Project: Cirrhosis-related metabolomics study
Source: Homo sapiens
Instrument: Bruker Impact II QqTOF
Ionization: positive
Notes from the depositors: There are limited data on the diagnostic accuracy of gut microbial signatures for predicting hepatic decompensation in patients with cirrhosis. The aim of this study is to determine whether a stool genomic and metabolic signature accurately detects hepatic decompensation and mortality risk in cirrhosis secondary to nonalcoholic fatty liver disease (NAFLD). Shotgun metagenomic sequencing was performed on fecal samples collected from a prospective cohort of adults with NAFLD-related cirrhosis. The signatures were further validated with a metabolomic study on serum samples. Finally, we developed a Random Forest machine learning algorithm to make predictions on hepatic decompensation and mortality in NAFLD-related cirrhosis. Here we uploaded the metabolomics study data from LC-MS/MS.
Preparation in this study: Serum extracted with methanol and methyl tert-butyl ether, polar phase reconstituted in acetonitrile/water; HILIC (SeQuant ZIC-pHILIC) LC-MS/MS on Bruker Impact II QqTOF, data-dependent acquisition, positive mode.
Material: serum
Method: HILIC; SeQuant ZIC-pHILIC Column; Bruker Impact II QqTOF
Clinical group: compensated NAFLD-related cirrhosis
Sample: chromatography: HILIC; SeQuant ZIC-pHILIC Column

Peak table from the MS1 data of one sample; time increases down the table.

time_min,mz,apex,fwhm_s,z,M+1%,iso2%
18.87,155.975,1.3e3,8,-,-,-
18.87,112.897,5.6e2,8,-,-,-
18.91,158.997,6.1e2,5,-,-,-
18.92,73.065,5.0e2,3,-,-,-
18.96,315.232,4.3e2,1,-,-,-
18.97,186.996,6.8e2,7,-,-,-
19.00,217.038,6.1e2,3,-,-,-
19.07,277.014,5.2e2,5,-,-,-
19.07,177.008,5.2e2,6,-,-,-
19.09,132.103,4.8e2,4,-,-,-
19.09,158.998,5.6e2,4,-,-,-
19.11,217.038,4.2e2,3,-,-,-
19.14,315.229,4.4e2,1,-,-,-
19.15,246.206,9.7e2,32,-,-,-
19.16,311.201,7.7e2,8,-,-,-
19.24,158.997,5.9e2,10,-,-,-
19.30,140.069,1.1e3,21,-,-,-
19.32,120.966,4.2e2,3,-,-,-
19.34,311.199,7.4e2,3,-,-,-
19.35,311.201,6.1e2,9,-,-,-
19.37,116.987,5.0e2,4,-,-,-
19.37,315.230,6.6e2,5,-,-,-
19.47,246.206,9.1e2,47,-,-,-
19.47,82.026,9.2e2,12,-,-,-
19.48,186.997,4.5e2,2,-,-,-
19.48,158.998,4.3e2,7,-,-,-
19.50,177.008,6.5e2,5,-,-,-
19.55,217.037,5.3e2,2,-,-,-
19.55,116.987,3.9e2,4,-,-,-
19.57,172.989,4.5e2,4,-,-,-
19.58,177.007,5.7e2,4,-,-,-
19.60,158.997,5.3e2,3,-,-,-
19.61,217.038,6.9e2,3,-,-,-
19.61,315.232,4.6e2,3,-,-,-
19.64,158.997,9.0e2,3,-,-,-
19.66,125.073,4.4e2,8,-,-,-
19.66,128.071,4.4e2,3,-,-,-
19.68,217.038,6.5e2,5,-,-,-
19.69,116.070,4.6e2,5,-,-,-
19.72,305.968,5.4e2,13,-,-,-
19.74,116.987,4.7e2,3,-,-,-
19.82,132.103,4.0e2,2,-,-,-
19.85,315.231,5.8e2,19,-,-,-
19.91,158.998,5.6e2,12,-,-,-
19.91,128.071,5.4e2,6,-,-,-
19.93,125.071,4.8e2,9,-,-,-
19.98,73.065,5.2e2,5,-,-,-
20.01,172.991,4.3e2,3,-,-,-
20.07,163.019,5.4e2,5,-,-,-
20.08,116.072,4.3e2,4,-,-,-
20.11,217.039,7.3e2,30,-,-,-
20.11,305.966,6.3e2,6,-,-,-
20.12,219.054,5.1e2,7,-,-,-
20.13,159.000,5.3e2,3,-,-,-
20.21,125.072,6.8e2,17,-,-,-
20.23,73.065,4.6e2,8,-,-,-
20.23,158.997,5.0e2,6,-,-,-
20.29,132.103,6.8e2,5,-,-,-
20.38,173.986,8.8e2,16,-,-,-
20.39,315.231,6.4e2,12,-,-,-
20.49,116.987,7.2e2,19,-,-,-
20.49,132.102,5.3e2,5,-,-,-
20.53,128.072,4.8e2,3,-,-,-
20.55,125.072,7.3e2,9,-,-,-
20.60,305.967,6.1e2,18,-,-,-
20.61,163.019,6.5e2,17,-,-,-
20.62,315.231,5.6e2,10,-,-,-
20.62,132.103,5.8e2,3,-,-,-
20.66,177.008,6.4e2,5,-,-,-
20.67,173.986,8.2e2,17,-,-,-
20.68,172.990,5.1e2,4,-,-,-
20.70,163.019,6.6e2,2,-,-,-
20.71,116.071,7.5e2,6,-,-,-
20.75,246.206,6.3e2,26,-,-,-
20.78,305.965,6.7e2,6,-,-,-
20.79,132.102,4.1e2,4,-,-,-
20.81,217.038,7.5e2,35,-,-,-
20.81,277.010,4.5e2,2,-,-,-
20.81,329.210,4.3e2,3,-,-,-
20.84,163.019,5.5e2,4,-,-,-
20.87,116.987,5.4e2,9,-,-,-
20.88,125.072,5.5e2,8,-,-,-
20.89,173.986,8.0e2,17,-,-,-
20.90,315.231,5.7e2,4,-,-,-
20.90,140.070,9.5e2,6,-,-,-
20.90,116.987,4.9e2,2,-,-,-
20.92,177.008,6.0e2,5,-,-,-
20.93,219.054,4.3e2,3,-,-,-
20.93,305.966,6.2e2,16,-,-,-
20.96,158.998,6.4e2,50,-,-,-
20.98,125.072,5.3e2,5,-,-,-
21.00,140.069,4.6e2,5,-,-,-
21.00,132.103,4.2e2,3,-,-,-
21.06,315.232,6.1e2,7,-,-,-
21.07,235.050,4.6e2,3,-,-,-
21.08,116.987,5.9e2,9,-,-,-
21.08,219.054,4.7e2,4,-,-,-
21.13,125.072,6.6e2,5,-,-,-
21.13,163.019,5.7e2,8,-,-,-
21.16,173.986,7.9e2,9,-,-,-
21.17,315.232,6.1e2,13,-,-,-
21.18,128.071,5.0e2,9,-,-,-
21.22,143.056,5.1e2,4,-,-,-
21.22,73.065,5.5e2,6,-,-,-
21.23,140.069,7.9e2,29,-,-,-
21.26,116.986,5.5e2,6,-,-,-
21.27,235.048,4.7e2,4,-,-,-
21.28,177.008,6.4e2,12,-,-,-
21.29,172.990,5.2e2,2,-,-,-
21.29,143.055,3.8e2,3,-,-,-
21.31,173.986,6.1e2,4,-,-,-
21.33,246.207,6.3e2,17,-,-,-
21.33,125.072,6.1e2,3,-,-,-
21.36,217.039,7.9e2,32,-,-,-
21.37,116.987,6.5e2,6,-,-,-
21.38,173.986,9.0e2,10,-,-,-
21.43,177.007,5.2e2,8,-,-,-
21.44,128.072,5.9e2,8,-,-,-
21.51,143.055,4.5e2,4,-,-,-
21.51,125.072,6.2e2,9,-,-,-
21.52,132.103,5.0e2,16,-,-,-
21.54,246.206,7.4e2,7,-,-,-
21.57,73.065,4.7e2,8,-,-,-
21.57,128.071,6.1e2,4,-,-,-
21.58,163.019,8.9e2,45,-,-,-
21.65,116.987,7.1e2,4,-,-,-
21.69,246.205,5.2e2,3,-,-,-
21.72,125.072,5.8e2,18,-,-,-
21.75,315.232,8.5e2,26,-,-,-
21.76,140.069,5.6e2,10,-,-,-
21.76,177.008,6.8e2,9,-,-,-
21.79,172.992,5.7e2,2,-,-,-
21.80,116.987,5.9e2,7,-,-,-
21.87,132.103,6.7e2,2,-,-,-
21.87,329.212,6.0e2,6,-,-,-
21.92,305.967,8.4e2,42,-,-,-
21.94,140.069,6.2e2,18,-,-,-
21.95,116.986,7.1e2,13,-,-,-
21.96,219.055,5.8e2,7,-,-,-
21.98,315.231,8.6e2,13,-,-,-
21.99,73.065,4.7e2,7,-,-,-
22.04,125.071,4.8e2,3,-,-,-
22.06,172.991,4.7e2,4,-,-,-
22.08,173.986,7.1e2,39,-,-,-
22.09,128.071,4.6e2,3,-,-,-
22.16,132.104,4.0e2,2,-,-,-
22.19,73.065,5.3e2,10,-,-,-
22.20,125.072,5.4e2,4,-,-,-
22.20,219.053,4.4e2,2,-,-,-
22.22,116.987,6.8e2,4,-,-,-
22.26,128.072,5.9e2,10,-,-,-
22.27,140.069,6.4e2,9,-,-,-
22.30,126.055,4.9e2,5,-,-,-
22.33,235.049,5.4e2,8,-,-,-
22.34,125.072,5.7e2,2,-,-,-
22.35,163.019,6.6e2,17,-,-,-
22.36,143.054,5.3e2,6,-,-,-
22.38,158.997,9.1e2,57,-,-,-
22.39,177.008,8.0e2,47,-,-,-
22.39,140.069,6.3e2,4,-,-,-
22.41,126.056,4.1e2,4,-,-,-
22.41,175.029,9.3e2,11,-,-,-
22.41,125.072,8.2e2,15,-,-,-
22.44,235.050,7.9e2,2,-,-,-
22.51,73.065,4.3e2,4,-,-,-
22.52,315.231,8.2e2,9,-,-,-
22.53,235.049,5.6e2,6,-,-,-
22.54,237.063,4.0e2,4,-,-,-
22.56,116.987,7.3e2,11,-,-,-
22.57,305.966,9.4e2,67,-,-,-
22.66,173.986,9.1e2,11,-,-,-
22.67,329.213,4.1e2,4,-,-,-
22.67,311.200,1.0e3,73,-,-,-
22.69,163.019,6.0e2,6,-,-,-
22.69,219.054,4.4e2,3,-,-,-
22.69,237.064,4.6e2,4,-,-,-
22.70,128.072,7.1e2,45,-,-,-
22.70,172.990,4.1e2,2,-,-,-
22.72,132.102,5.2e2,2,-,-,-
22.74,175.029,1.1e3,17,-,-,-
22.75,235.049,5.6e2,10,-,-,-
22.77,116.986,5.6e2,6,-,-,-
22.79,329.210,5.8e2,3,-,-,-
22.79,219.055,5.7e2,8,-,-,-
22.80,140.069,5.1e2,5,-,-,-
22.81,177.008,5.9e2,11,-,-,-
22.87,140.069,5.9e2,2,-,-,-
22.87,116.986,8.3e2,27,-,-,-
22.88,157.018,1.3e3,6,-,-,-
22.88,173.985,6.0e2,9,-,-,-
22.88,125.072,5.5e2,8,-,-,-
22.91,172.989,6.3e2,4,-,-,-
22.92,315.232,9.3e2,28,-,-,-
22.93,235.049,5.6e2,9,-,-,-
22.94,177.008,7.3e2,8,-,-,-
22.95,132.103,6.0e2,4,-,-,-
22.98,73.065,4.4e2,4,-,-,-
22.99,217.038,9.0e2,57,-,-,-
23.02,125.071,6.4e2,6,-,-,-
23.04,177.008,6.4e2,11,-,-,-
